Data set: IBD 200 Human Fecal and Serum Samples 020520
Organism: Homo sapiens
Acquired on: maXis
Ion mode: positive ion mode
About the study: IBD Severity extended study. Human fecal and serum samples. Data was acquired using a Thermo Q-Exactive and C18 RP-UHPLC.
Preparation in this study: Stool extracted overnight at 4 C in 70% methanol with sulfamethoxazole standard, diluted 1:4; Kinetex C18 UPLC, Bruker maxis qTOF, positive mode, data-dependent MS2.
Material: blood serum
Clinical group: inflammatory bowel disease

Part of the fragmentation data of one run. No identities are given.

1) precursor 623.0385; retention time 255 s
{269.939, 4}; {289.946, 4}; {331.957, 6}; {393.973, 12}; {394.976, 4}
{395.965, 5}; {413.979, 10}; {415.974, 12}; {455.988, 14}; {457.982, 4}
{475.996, 14}; {477.989, 28}; {478.992, 4}; {540.007, 76}; {541.012, 13}
{558.018, 26}; {623.031, 100}

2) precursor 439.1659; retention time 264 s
{83.088, 50}; {129.093, 9}; {135.047, 40}; {141.020, 17}; {169.050, 10}
{175.114, 100}; {176.119, 10}; {180.083, 17}; {192.083, 15}; {205.080, 10}
{206.082, 14}; {207.093, 80}; {217.124, 45}; {235.101, 15}; {235.132, 11}
{263.133, 15}; {264.128, 9}; {375.145, 11}

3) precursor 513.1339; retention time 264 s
{126.024, 43}; {161.134, 8}; {185.135, 9}; {199.149, 16}; {208.065, 31}
{209.134, 21}; {211.151, 10}; {213.167, 24}; {225.163, 10}; {227.146, 45}
{227.181, 15}; {241.196, 10}; {295.243, 11}; {319.243, 38}; {337.254, 78}
{338.256, 18}; {462.269, 100}; {463.270, 19}

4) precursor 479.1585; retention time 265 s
{145.104, 4}; {147.119, 4}; {159.118, 5}; {183.120, 6}; {199.153, 6}
{208.068, 7}; {285.114, 6}; {295.244, 5}; {303.122, 35}; {304.125, 10}
{319.247, 7}; {337.252, 14}; {369.130, 7}; {370.128, 5}; {399.141, 7}
{461.140, 5}; {462.269, 7}; {479.152, 100}

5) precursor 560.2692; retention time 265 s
{295.240, 1}; {337.251, 3}; {338.250, 1}; {430.983, 1}; {498.221, 1}
{504.221, 2}; {506.234, 4}; {507.231, 2}; {514.347, 1}; {524.240, 4}
{539.263, 1}; {554.245, 4}; {557.254, 2}; {558.236, 6}; {560.264, 100}

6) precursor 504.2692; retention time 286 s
{268.038, 5}; {365.235, 4}; {445.505, 4}; {461.278, 4}; {486.250, 11}
{487.257, 5}; {504.263, 100}

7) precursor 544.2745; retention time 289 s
{95.088, 1}; {214.917, 1}; {335.051, 1}; {473.144, 1}; {502.220, 1}
{508.249, 2}; {509.260, 1}; {524.241, 2}; {526.260, 6}; {532.232, 1}
{541.242, 2}; {542.237, 2}; {544.268, 100}

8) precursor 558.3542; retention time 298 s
{126.024, 33}; {157.106, 10}; {159.121, 13}; {185.132, 9}; {199.152, 9}
{213.167, 11}; {222.082, 8}; {227.181, 17}; {241.196, 27}; {250.114, 27}
{255.212, 9}; {333.102, 13}; {379.301, 56}; {380.302, 14}; {396.213, 10}
{504.313, 100}; {505.320, 46}; {506.329, 15}

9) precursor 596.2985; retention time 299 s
{368.911, 2}; {448.439, 2}; {528.892, 2}; {578.279, 6}; {579.284, 2}
{596.292, 100}

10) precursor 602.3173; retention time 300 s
{145.063, 2}; {205.102, 2}; {478.236, 2}; {541.192, 2}; {548.273, 7}
{549.275, 2}; {558.074, 2}; {566.284, 5}; {567.283, 2}; {596.287, 2}
{599.292, 10}; {600.290, 8}; {602.310, 100}

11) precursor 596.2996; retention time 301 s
{455.116, 1}; {560.269, 2}; {578.285, 8}; {579.290, 3}; {596.293, 100}

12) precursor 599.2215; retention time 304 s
{319.087, 85}; {320.089, 12}; {337.098, 100}; {338.102, 14}; {355.109, 67}
{356.111, 11}; {599.217, 49}

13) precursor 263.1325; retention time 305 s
{73.065, 8}; {77.040, 36}; {79.056, 34}; {80.059, 8}; {81.074, 4}
{83.087, 11}; {93.071, 4}; {96.056, 5}; {105.047, 34}; {107.052, 39}
{107.085, 6}; {125.060, 11}; {129.090, 7}; {135.049, 100}; {136.050, 7}
{227.022, 5}

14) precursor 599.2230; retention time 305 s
{191.006, 6}; {209.014, 5}; {227.024, 4}; {319.087, 84}; {320.092, 16}
{337.098, 100}; {338.102, 16}; {355.108, 78}; {356.111, 11}; {357.111, 3}
{599.216, 41}

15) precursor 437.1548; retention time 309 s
{115.056, 4}; {153.071, 10}; {178.078, 10}; {179.084, 3}; {180.082, 37}
{181.084, 7}; {190.067, 29}; {191.072, 7}; {192.070, 14}; {205.077, 8}
{206.085, 26}; {207.094, 100}; {208.097, 17}; {235.100, 15}; {236.102, 5}

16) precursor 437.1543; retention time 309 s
{153.072, 16}; {167.074, 4}; {178.079, 15}; {179.079, 6}; {180.083, 42}
{181.087, 6}; {185.047, 4}; {190.067, 33}; {191.072, 10}; {192.070, 10}
{203.061, 3}; {205.078, 7}; {206.086, 27}; {207.094, 100}; {208.096, 15}
{235.099, 17}; {236.101, 4}

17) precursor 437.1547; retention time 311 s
{153.071, 13}; {178.080, 25}; {180.083, 42}; {181.088, 5}; {190.066, 30}
{192.069, 7}; {194.941, 4}; {205.080, 9}; {206.088, 26}; {207.093, 100}
{208.099, 18}; {235.103, 30}; {236.102, 7}; {377.051, 3}

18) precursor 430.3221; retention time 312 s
{60.084, 6}; {85.031, 100}; {95.085, 6}; {121.102, 12}; {125.099, 4}
{125.134, 4}; {129.095, 5}; {135.119, 4}; {137.102, 5}; {149.137, 6}
{153.127, 7}; {164.151, 4}; {205.197, 4}; {269.211, 10}; {287.222, 13}
{325.238, 7}; {353.237, 5}; {430.317, 49}

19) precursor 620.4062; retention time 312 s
{268.985, 3}; {289.946, 4}; {331.955, 8}; {351.957, 7}; {391.983, 3}
{393.972, 14}; {413.976, 10}; {415.974, 11}; {444.372, 4}; {445.367, 5}
{455.986, 17}; {475.997, 19}; {477.991, 35}; {540.006, 100}; {541.009, 12}
{558.017, 30}; {559.021, 5}; {620.398, 8}

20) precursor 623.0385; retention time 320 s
{331.955, 7}; {333.954, 4}; {351.964, 4}; {353.961, 5}; {393.971, 15}
{395.969, 4}; {413.977, 4}; {415.975, 14}; {455.989, 16}; {457.985, 4}
{475.993, 14}; {477.990, 26}; {540.008, 89}; {541.014, 9}; {558.016, 22}
{602.017, 4}; {623.032, 100}

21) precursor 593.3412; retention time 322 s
{124.077, 6}; {164.072, 4}; {180.105, 100}; {181.109, 10}; {303.173, 63}
{304.179, 12}; {343.171, 8}; {344.172, 7}; {468.251, 11}; {469.250, 5}

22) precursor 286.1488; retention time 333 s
{98.979, 9}; {105.035, 8}; {115.057, 96}; {116.060, 11}; {135.045, 59}
{136.051, 4}; {143.051, 48}; {144.056, 4}; {151.102, 5}; {159.046, 4}
{171.046, 31}; {172.051, 3}; {173.061, 19}; {201.057, 100}; {202.058, 10}
{244.922, 4}; {252.948, 4}; {286.145, 4}

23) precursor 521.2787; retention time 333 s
{93.071, 6}; {121.103, 6}; {123.118, 5}; {151.115, 5}; {199.023, 5}
{217.034, 43}; {218.039, 9}; {259.167, 5}; {327.221, 9}; {328.240, 5}
{343.192, 5}; {344.993, 4}; {345.242, 100}; {346.245, 25}; {361.203, 4}
{414.220, 7}; {521.274, 20}

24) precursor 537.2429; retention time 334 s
{98.976, 5}; {104.108, 5}; {172.979, 5}; {319.198, 8}; {343.135, 5}
{343.194, 100}; {344.197, 15}; {345.198, 5}; {347.186, 4}; {361.210, 20}
{386.946, 4}; {398.240, 6}

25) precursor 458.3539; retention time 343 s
{85.030, 100}; {95.088, 5}; {97.104, 7}; {135.118, 3}; {144.104, 6}
{153.128, 4}; {233.230, 11}; {251.238, 6}; {261.222, 5}; {279.233, 8}
{283.192, 4}; {297.209, 4}; {297.242, 15}; {298.251, 5}; {315.254, 15}
{316.259, 3}; {353.270, 9}; {458.348, 53}

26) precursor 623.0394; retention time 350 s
{269.939, 4}; {291.937, 4}; {331.957, 9}; {393.973, 17}; {413.979, 10}
{415.970, 10}; {455.986, 15}; {457.979, 4}; {475.996, 12}; {477.990, 29}
{478.988, 5}; {540.007, 73}; {541.007, 6}; {558.017, 23}; {623.032, 100}

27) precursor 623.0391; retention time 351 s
{289.944, 4}; {329.959, 4}; {331.957, 8}; {351.963, 5}; {353.957, 4}
{393.972, 14}; {395.963, 4}; {413.978, 8}; {415.970, 11}; {455.990, 15}
{457.985, 5}; {475.996, 15}; {477.987, 30}; {478.987, 4}; {540.008, 79}
{541.007, 10}; {558.017, 25}; {623.031, 100}

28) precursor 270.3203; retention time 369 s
{102.132, 9}; {114.131, 5}; {136.933, 7}; {184.206, 5}; {186.223, 41}
{187.232, 9}; {270.319, 100}

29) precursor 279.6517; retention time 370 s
{81.073, 12}; {86.098, 58}; {104.109, 43}; {112.993, 35}; {118.922, 11}
{125.001, 79}; {139.034, 20}; {147.048, 13}; {147.120, 11}; {158.040, 11}
{162.948, 37}; {163.020, 10}; {166.065, 26}; {180.958, 22}; {181.027, 25}
{184.076, 100}; {240.036, 18}; {240.105, 46}

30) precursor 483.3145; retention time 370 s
{86.099, 5}; {104.109, 30}; {184.076, 100}; {185.078, 5}; {186.082, 4}
{240.104, 6}; {288.925, 3}; {299.257, 5}; {464.317, 9}; {465.319, 9}
{481.289, 6}

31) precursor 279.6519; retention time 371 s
{71.074, 8}; {81.072, 6}; {86.098, 34}; {98.988, 7}; {104.109, 14}
{110.979, 7}; {112.993, 30}; {125.002, 47}; {131.002, 8}; {136.934, 20}
{162.949, 32}; {166.065, 19}; {180.960, 13}; {181.026, 21}; {184.075, 100}
{192.959, 13}; {198.969, 13}; {240.102, 45}

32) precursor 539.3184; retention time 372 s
{86.099, 17}; {104.108, 7}; {146.984, 53}; {154.000, 6}; {178.000, 5}
{183.910, 4}; {184.075, 93}; {337.275, 30}; {338.273, 4}; {359.256, 9}
{364.320, 5}; {427.887, 4}; {473.197, 5}; {483.250, 100}; {484.250, 21}
{526.325, 5}; {537.275, 4}

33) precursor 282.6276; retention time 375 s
{86.099, 30}; {104.110, 43}; {105.115, 13}; {112.994, 47}; {113.996, 12}
{118.922, 11}; {125.002, 41}; {131.004, 19}; {136.933, 58}; {139.034, 19}
{154.943, 13}; {158.048, 12}; {162.950, 25}; {184.076, 100}; {185.080, 16}
{192.959, 20}; {210.968, 15}; {228.977, 16}

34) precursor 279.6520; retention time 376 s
{81.072, 6}; {86.099, 20}; {95.088, 8}; {104.109, 58}; {112.993, 59}
{125.001, 22}; {131.003, 12}; {136.933, 21}; {139.032, 8}; {162.949, 29}
{163.017, 7}; {166.063, 7}; {180.960, 22}; {184.075, 100}; {192.960, 19}
{198.970, 10}; {210.969, 14}; {240.102, 11}

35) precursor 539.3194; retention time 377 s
{86.098, 5}; {104.109, 66}; {105.111, 3}; {146.984, 4}; {184.075, 14}
{337.274, 5}; {483.250, 100}; {484.253, 15}; {502.329, 8}; {509.776, 7}
{510.281, 3}; {539.314, 19}

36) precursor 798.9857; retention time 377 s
{104.109, 74}; {184.077, 16}; {301.218, 5}; {483.263, 11}; {502.330, 5}
{506.744, 6}; {520.334, 30}; {521.353, 8}; {539.313, 20}; {539.814, 11}
{542.321, 100}; {543.032, 6}; {543.326, 35}; {544.340, 16}; {566.319, 11}
{577.808, 7}; {798.977, 40}

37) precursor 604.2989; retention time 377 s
{104.108, 100}; {184.074, 8}; {319.196, 13}; {337.213, 9}; {443.186, 10}
{455.180, 9}; {456.189, 11}; {467.199, 13}; {473.204, 9}; {483.242, 10}
{484.243, 17}; {499.212, 7}; {502.264, 17}; {503.262, 15}; {506.736, 7}
{542.323, 17}; {558.289, 31}; {604.293, 17}

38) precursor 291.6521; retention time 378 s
{86.099, 13}; {91.055, 11}; {104.110, 50}; {105.070, 9}; {112.994, 17}
{125.001, 22}; {131.005, 12}; {136.933, 22}; {154.946, 9}; {158.041, 9}
{162.949, 46}; {166.064, 9}; {180.959, 21}; {184.075, 100}; {192.961, 18}
{198.970, 17}; {210.970, 10}; {240.103, 14}

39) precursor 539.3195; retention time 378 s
{86.098, 4}; {104.109, 94}; {146.983, 9}; {184.076, 73}; {258.117, 4}
{337.275, 4}; {483.248, 100}; {484.255, 21}; {503.332, 3}; {526.329, 8}
{539.314, 6}

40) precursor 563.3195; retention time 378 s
{104.109, 62}; {146.983, 8}; {184.077, 21}; {507.250, 100}; {508.249, 19}
{550.325, 6}; {563.317, 6}

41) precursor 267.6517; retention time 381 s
{71.955, 13}; {86.101, 34}; {87.104, 8}; {104.109, 22}; {112.993, 19}
{118.922, 16}; {125.001, 56}; {131.003, 13}; {136.935, 21}; {158.045, 10}
{162.949, 17}; {166.066, 16}; {180.961, 19}; {181.027, 29}; {184.076, 100}
{185.079, 10}; {192.958, 10}; {240.101, 34}

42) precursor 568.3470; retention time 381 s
{86.100, 13}; {104.110, 22}; {125.004, 9}; {184.076, 100}; {186.085, 5}
{475.223, 11}; {478.269, 13}; {478.344, 5}; {489.518, 6}; {507.244, 5}
{534.272, 5}

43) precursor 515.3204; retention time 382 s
{86.097, 3}; {104.110, 11}; {146.984, 64}; {184.075, 10}; {240.096, 7}
{313.276, 41}; {314.277, 7}; {335.260, 4}; {359.177, 4}; {459.248, 100}
{460.251, 16}; {512.319, 8}; {512.822, 17}; {515.315, 7}

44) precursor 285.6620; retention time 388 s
{86.100, 19}; {95.090, 7}; {104.109, 45}; {112.994, 71}; {118.924, 7}
{125.001, 17}; {131.003, 14}; {136.936, 21}; {139.034, 10}; {154.943, 14}
{162.949, 33}; {180.961, 20}; {184.075, 100}; {192.959, 15}; {198.968, 14}
{224.109, 11}; {228.984, 13}; {240.033, 10}

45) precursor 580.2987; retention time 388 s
{86.098, 8}; {104.109, 100}; {162.950, 15}; {236.986, 7}; {296.060, 6}
{419.192, 7}; {431.189, 12}; {437.199, 8}; {449.195, 9}; {459.247, 17}
{460.252, 11}; {475.215, 6}; {478.262, 30}; {479.258, 7}; {482.736, 15}
{483.242, 7}; {518.321, 7}; {534.289, 19}

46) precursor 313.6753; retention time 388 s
{86.098, 23}; {104.110, 47}; {112.993, 48}; {131.005, 25}; {136.934, 14}
{149.035, 24}; {158.042, 38}; {162.948, 24}; {167.045, 13}; {184.075, 100}
{185.080, 25}; {192.958, 24}; {210.970, 11}; {216.982, 11}; {224.101, 17}
{236.992, 14}; {268.150, 32}; {295.198, 23}

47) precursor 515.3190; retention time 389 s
{86.098, 4}; {104.109, 70}; {146.984, 4}; {240.102, 3}; {313.275, 9}
{459.249, 100}; {460.255, 16}; {478.332, 8}; {485.777, 7}; {486.280, 4}
{515.314, 19}

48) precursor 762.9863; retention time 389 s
{104.109, 42}; {184.076, 100}; {185.075, 3}; {459.251, 4}; {496.343, 4}
{515.311, 10}; {515.819, 7}; {518.321, 45}; {519.327, 8}; {759.569, 32}
{760.583, 43}; {760.650, 7}; {762.980, 11}

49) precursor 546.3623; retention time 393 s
{80.950, 7}; {86.098, 15}; {104.109, 33}; {105.114, 8}; {109.102, 7}
{125.002, 10}; {131.003, 6}; {146.983, 54}; {184.075, 100}; {185.080, 11}
{258.113, 11}; {339.289, 32}; {340.296, 9}; {485.266, 41}; {486.267, 16}
{528.345, 7}; {544.340, 9}; {546.357, 14}

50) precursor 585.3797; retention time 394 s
{249.172, 5}; {585.376, 100}

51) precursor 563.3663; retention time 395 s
{288.923, 7}; {457.205, 6}; {475.211, 16}; {478.336, 6}; {479.219, 8}
{504.881, 6}; {518.256, 10}; {563.359, 100}

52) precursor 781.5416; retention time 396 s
{125.001, 4}; {184.076, 100}; {597.492, 4}; {598.482, 3}; {721.477, 3}
{722.466, 3}; {724.495, 4}; {781.531, 26}

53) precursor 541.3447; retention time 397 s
{86.099, 3}; {104.109, 53}; {146.982, 4}; {339.291, 3}; {485.265, 100}
{486.269, 20}; {541.337, 23}

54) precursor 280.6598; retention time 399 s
{81.072, 8}; {86.098, 35}; {104.109, 46}; {112.993, 60}; {125.001, 32}
{131.003, 24}; {135.118, 8}; {136.933, 27}; {162.949, 45}; {163.018, 8}
{166.064, 11}; {180.958, 25}; {184.075, 100}; {185.078, 8}; {192.958, 25}
{198.966, 8}; {208.007, 12}; {210.969, 13}

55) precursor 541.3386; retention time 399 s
{104.109, 53}; {105.114, 4}; {339.294, 4}; {485.265, 100}; {486.268, 19}
{504.338, 3}; {511.795, 4}; {512.295, 4}; {541.341, 27}

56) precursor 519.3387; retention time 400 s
{104.109, 46}; {184.075, 100}; {258.113, 5}; {339.290, 4}; {459.249, 3}
{504.344, 13}

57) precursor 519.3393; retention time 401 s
{86.097, 8}; {104.109, 53}; {105.112, 6}; {133.094, 6}; {184.075, 100}
{185.081, 8}; {326.916, 4}; {339.290, 7}; {459.190, 4}; {459.255, 5}
{504.340, 10}; {505.345, 7}; {506.361, 5}

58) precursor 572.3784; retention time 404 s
{86.099, 7}; {93.071, 3}; {104.110, 48}; {125.002, 8}; {166.067, 5}
{184.076, 100}; {185.084, 3}; {554.361, 3}; {569.310, 3}; {572.372, 13}

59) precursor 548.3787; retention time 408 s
{86.099, 10}; {104.108, 43}; {105.113, 4}; {125.002, 7}; {166.063, 4}
{184.076, 100}; {258.111, 10}; {365.309, 5}; {530.360, 7}; {548.379, 9}

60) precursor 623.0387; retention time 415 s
{184.075, 8}; {289.946, 6}; {331.954, 4}; {353.958, 5}; {393.970, 13}
{413.982, 6}; {415.977, 10}; {455.988, 17}; {475.998, 14}; {477.992, 28}
{478.992, 5}; {540.007, 78}; {540.999, 6}; {558.016, 26}; {559.016, 6}
{602.023, 5}; {623.033, 100}

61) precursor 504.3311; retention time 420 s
{101.059, 6}; {313.215, 5}; {341.305, 6}; {342.313, 5}; {381.317, 4}
{417.239, 4}; {443.255, 12}; {444.256, 5}; {461.263, 100}; {462.268, 20}
{501.317, 7}; {502.317, 5}

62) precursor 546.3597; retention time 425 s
{86.098, 7}; {104.109, 46}; {105.112, 4}; {146.984, 19}; {341.307, 17}
{342.312, 3}; {487.281, 100}; {488.283, 27}; {489.285, 6}; {506.360, 3}
{546.353, 13}

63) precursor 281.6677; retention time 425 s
{86.099, 21}; {104.109, 58}; {105.111, 6}; {112.993, 43}; {118.923, 12}
{125.002, 10}; {131.004, 22}; {136.933, 25}; {139.035, 7}; {149.015, 6}
{154.945, 7}; {162.949, 33}; {166.069, 7}; {180.958, 28}; {184.075, 100}
{192.959, 14}; {210.969, 9}; {222.022, 6}

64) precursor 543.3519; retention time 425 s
{86.098, 7}; {104.109, 61}; {341.307, 5}; {487.280, 100}; {488.283, 17}
{506.360, 7}; {513.812, 6}; {514.311, 4}; {543.344, 19}

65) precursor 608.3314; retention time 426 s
{86.099, 16}; {104.109, 100}; {105.110, 10}; {184.079, 11}; {447.217, 14}
{459.215, 17}; {465.233, 14}; {466.234, 10}; {477.235, 11}; {487.282, 37}
{488.283, 52}; {503.245, 17}; {506.293, 20}; {507.305, 11}; {546.351, 15}
{547.359, 15}; {562.313, 20}; {608.326, 44}

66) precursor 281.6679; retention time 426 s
{86.099, 20}; {87.103, 6}; {104.109, 44}; {112.992, 68}; {125.001, 10}
{136.937, 9}; {139.033, 8}; {154.944, 16}; {162.949, 28}; {166.062, 7}
{180.961, 16}; {184.076, 100}; {185.079, 8}; {192.958, 32}; {198.969, 15}
{208.006, 7}; {222.020, 9}; {240.104, 6}

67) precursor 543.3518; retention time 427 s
{86.097, 4}; {104.109, 57}; {105.112, 4}; {341.307, 4}; {487.282, 100}
{488.282, 13}; {506.371, 3}; {543.344, 12}

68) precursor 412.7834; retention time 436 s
{86.100, 24}; {109.067, 8}; {119.082, 10}; {125.000, 17}; {163.016, 11}
{181.029, 7}; {314.872, 8}; {319.200, 61}; {320.202, 11}; {321.214, 14}
{324.230, 7}; {337.205, 100}; {338.210, 12}; {339.220, 23}; {341.203, 7}
{345.212, 42}; {347.228, 11}; {363.217, 9}

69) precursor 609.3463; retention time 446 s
{184.077, 2}; {421.760, 2}; {606.392, 6}; {606.908, 2}; {609.339, 100}

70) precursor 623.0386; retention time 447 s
{184.075, 35}; {291.940, 4}; {351.967, 4}; {373.966, 5}; {393.967, 8}
{413.975, 5}; {415.974, 11}; {455.989, 13}; {475.991, 17}; {477.991, 35}
{540.007, 81}; {541.002, 5}; {558.018, 24}; {623.033, 100}

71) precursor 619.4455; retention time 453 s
{248.981, 5}; {269.933, 5}; {329.957, 10}; {331.959, 6}; {351.956, 6}
{353.952, 6}; {393.973, 19}; {413.977, 15}; {415.977, 11}; {455.990, 17}
{457.991, 9}; {475.992, 18}; {477.992, 39}; {478.983, 13}; {540.005, 100}
{541.007, 8}; {558.019, 47}; {619.441, 23}

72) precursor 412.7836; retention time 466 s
{86.098, 11}; {95.088, 7}; {125.003, 9}; {163.016, 12}; {191.180, 5}
{295.194, 7}; {319.197, 100}; {320.200, 18}; {321.205, 9}; {337.206, 62}
{338.211, 12}; {339.222, 7}; {343.197, 6}; {345.208, 36}; {346.214, 16}
{347.230, 5}; {363.223, 8}; {403.798, 5}

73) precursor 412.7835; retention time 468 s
{86.099, 21}; {95.087, 8}; {125.001, 15}; {163.017, 20}; {181.027, 7}
{184.075, 15}; {319.197, 96}; {321.216, 9}; {323.227, 7}; {337.207, 100}
{338.214, 15}; {339.216, 6}; {341.241, 10}; {345.213, 42}; {346.222, 14}
{355.218, 18}; {359.250, 9}; {363.224, 13}

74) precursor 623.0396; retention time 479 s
{289.944, 5}; {331.954, 4}; {333.949, 4}; {351.959, 4}; {393.970, 10}
{413.974, 5}; {415.976, 6}; {455.993, 13}; {457.983, 6}; {475.996, 11}
{477.990, 21}; {540.008, 89}; {541.006, 10}; {558.018, 20}; {623.031, 100}
